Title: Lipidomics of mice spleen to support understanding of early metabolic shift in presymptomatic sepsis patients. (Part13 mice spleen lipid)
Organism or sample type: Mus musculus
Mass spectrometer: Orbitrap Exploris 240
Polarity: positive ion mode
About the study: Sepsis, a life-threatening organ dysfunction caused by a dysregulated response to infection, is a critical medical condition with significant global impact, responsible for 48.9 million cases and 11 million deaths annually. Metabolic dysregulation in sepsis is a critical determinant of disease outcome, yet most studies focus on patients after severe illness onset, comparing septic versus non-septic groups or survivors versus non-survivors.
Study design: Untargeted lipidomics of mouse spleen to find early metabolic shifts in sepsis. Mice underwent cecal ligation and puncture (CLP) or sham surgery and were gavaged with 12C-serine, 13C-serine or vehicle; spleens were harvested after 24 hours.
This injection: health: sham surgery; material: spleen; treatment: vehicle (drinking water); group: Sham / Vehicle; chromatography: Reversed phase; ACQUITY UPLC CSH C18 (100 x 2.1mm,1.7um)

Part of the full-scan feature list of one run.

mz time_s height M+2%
429.089 207 6.3e5 26
649.124 207 6.1e5 -
684.257 207 5.4e5 -
503.107 207 4.7e5 23
650.125 207 4.5e5 -
605.341 207 3.6e5 -
595.135 208 3.6e6 38
635.128 208 3.0e6 41
672.219 208 2.6e6 48
521.118 208 2.2e6 28
651.102 208 2.1e6 47
686.235 208 1.2e6 37
523.095 208 6.7e5 34
744.467 208 4.3e5 -
640.231 208 3.7e5 32
800.531 208 3.5e5 -
563.074 208 3.5e5 -
756.505 209 4.5e5 -
812.567 209 4.2e5 -
688.162 209 3.6e5 -
512.467 211 9.4e5 -
485.318 211 4.2e5 -
558.406 212 9.5e5 -
690.140 212 8.2e5 51
518.376 213 7.6e5 -
546.407 214 3.7e6 10
473.318 214 2.3e6 6
532.391 214 3.9e5 -
584.452 215 1.3e6 9
590.349 215 5.4e5 -
299.062 215 2.5e6 -
223.064 215 1.4e6 -
580.192 215 1.2e6 36
297.082 215 1.1e6 13
503.108 215 8.6e5 38
559.074 215 8.3e5 45
300.061 215 6.7e5 -
281.052 215 4.9e5 -
225.043 215 4.7e5 -
203.086 215 4.1e5 -
552.160 216 3.6e5 -
688.198 217 3.7e5 -
589.346 217 1.2e6 -
355.070 217 1.2e6 -
478.178 217 1.1e6 23
362.298 219 3.0e6 -
688.162 219 6.7e5 54
694.417 219 3.4e5 -
562.402 220 2.0e6 6
489.313 220 1.0e6 -
534.371 221 3.4e5 -
388.394 221 1.1e6 -
502.345 221 1.0e6 -
224.128 221 7.3e5 -
490.344 221 4.6e5 -
762.181 221 4.5e5 -
481.284 222 3.8e6 -
497.258 222 2.1e6 -
546.407 222 1.7e6 -
403.240 222 8.5e5 -
934.624 222 5.4e5 -
517.356 222 3.6e5 -
560.423 223 2.4e6 -
743.240 224 2.5e6 -
225.061 224 1.7e6 -
227.450 225 2.9e6 -
465.129 225 2.3e6 -
298.082 225 2.2e6 -
746.223 225 1.9e6 -
227.022 225 1.5e6 -
729.225 226 4.1e6 -
519.139 226 4.0e6 -
285.010 226 3.7e6 -
464.132 226 3.5e6 -
268.978 226 2.4e6 -
224.063 226 2.0e6 -
748.258 226 2.0e6 -
633.150 227 2.5e6 43
521.118 228 2.5e6 -
649.123 228 1.8e6 -
522.119 228 1.7e6 -
656.226 229 3.0e6 43
670.240 229 1.0e6 45
224.128 229 8.3e5 -
554.176 230 5.2e5 -
389.397 230 4.0e5 -
499.334 231 2.8e6 -
558.407 231 4.3e5 -
796.549 231 3.6e5 -
354.409 232 1.6e6 -
544.391 232 1.1e6 -
355.413 232 6.5e5 -
566.441 232 3.7e5 -
798.564 232 4.0e5 -
669.154 234 7.1e5 56
709.147 234 5.6e5 43
419.350 234 4.7e5 -
360.324 236 2.3e6 4
860.544 236 8.8e5 20
560.423 236 8.7e5 10
321.315 236 7.2e5 -
422.294 236 6.9e5 -
697.658 236 6.6e5 -
487.334 236 6.2e5 -
376.298 236 3.5e5 -
340.394 237 3.4e6 3
691.160 238 1.7e6 14
744.224 238 5.5e5 -
745.225 238 4.4e5 -
886.560 241 3.7e5 29
780.191 242 4.2e5 60
836.254 242 3.4e5 58
822.147 242 2.2e6 71
593.158 242 1.1e6 32
371.240 242 5.1e5 -
669.155 243 3.7e6 48
586.439 243 3.4e6 10
513.349 243 2.5e6 8
706.191 243 2.5e6 18
760.254 243 2.4e6 51
732.223 243 2.4e6 56
558.406 243 5.0e5 -
850.179 243 3.4e5 64
746.238 243 1.2e6 54
572.421 243 6.3e5 -
836.544 244 1.9e6 20
709.148 244 1.2e6 52
725.120 244 5.6e5 56
819.517 244 3.3e5 -
538.181 245 2.0e6 37
398.399 245 6.5e5 -
529.495 245 4.5e5 -
429.089 245 4.2e5 24
852.230 245 1.6e6 61
515.478 245 8.5e5 -
598.149 245 7.2e5 -
460.363 245 5.3e5 -
543.510 246 3.2e6 7
492.403 246 2.8e6 6
270.243 246 7.7e5 -
508.376 246 6.3e5 -
489.313 247 4.6e5 -
419.316 247 3.6e5 -
595.137 247 4.1e6 39
730.245 247 3.7e6 48
705.213 247 3.5e6 14
338.342 247 2.5e6 -
505.087 247 1.6e6 29
707.169 247 1.3e6 53
723.143 247 1.1e6 59
577.127 247 8.2e5 33
685.186 247 7.5e5 -
312.326 247 7.0e5 -
297.279 247 6.7e5 -
489.055 247 6.7e5 34
686.187 247 5.5e5 -
687.187 247 5.2e5 -
746.261 247 3.9e5 -
612.163 248 3.5e5 -
601.180 249 5.0e5 46
355.070 249 6.4e5 -
536.165 249 5.5e5 -
594.158 249 5.1e5 -
415.037 249 4.3e5 -
610.239 249 4.1e5 -
281.053 249 3.8e5 -
336.595 249 3.6e5 -
202.078 250 3.2e6 -
371.101 250 2.2e6 17
503.107 250 1.8e6 29
638.271 250 1.8e6 29
299.062 250 1.7e6 16
617.153 250 1.1e6 35
203.086 250 7.0e5 -
209.102 250 5.3e5 -
598.285 250 4.0e5 -
1006.767 251 1.4e6 33
600.147 251 3.9e5 -
336.260 251 6.0e5 -
934.639 251 3.7e5 -
850.178 251 3.7e5 -
822.147 252 1.8e6 56
656.225 252 5.0e5 49
642.211 253 2.6e6 40
629.378 253 7.8e5 -
586.438 253 3.9e5 -
852.230 255 9.5e5 69
731.246 256 8.3e5 -
685.187 256 6.7e5 -
686.187 256 5.4e5 25
758.276 257 7.2e5 60
812.544 257 2.2e6 15
795.517 257 5.8e5 13
429.089 258 4.7e5 -
538.181 259 1.6e6 35
598.149 260 6.2e5 34
488.395 261 1.9e6 6
544.457 261 6.8e5 -
516.426 261 5.6e5 -
493.350 261 5.4e5 -
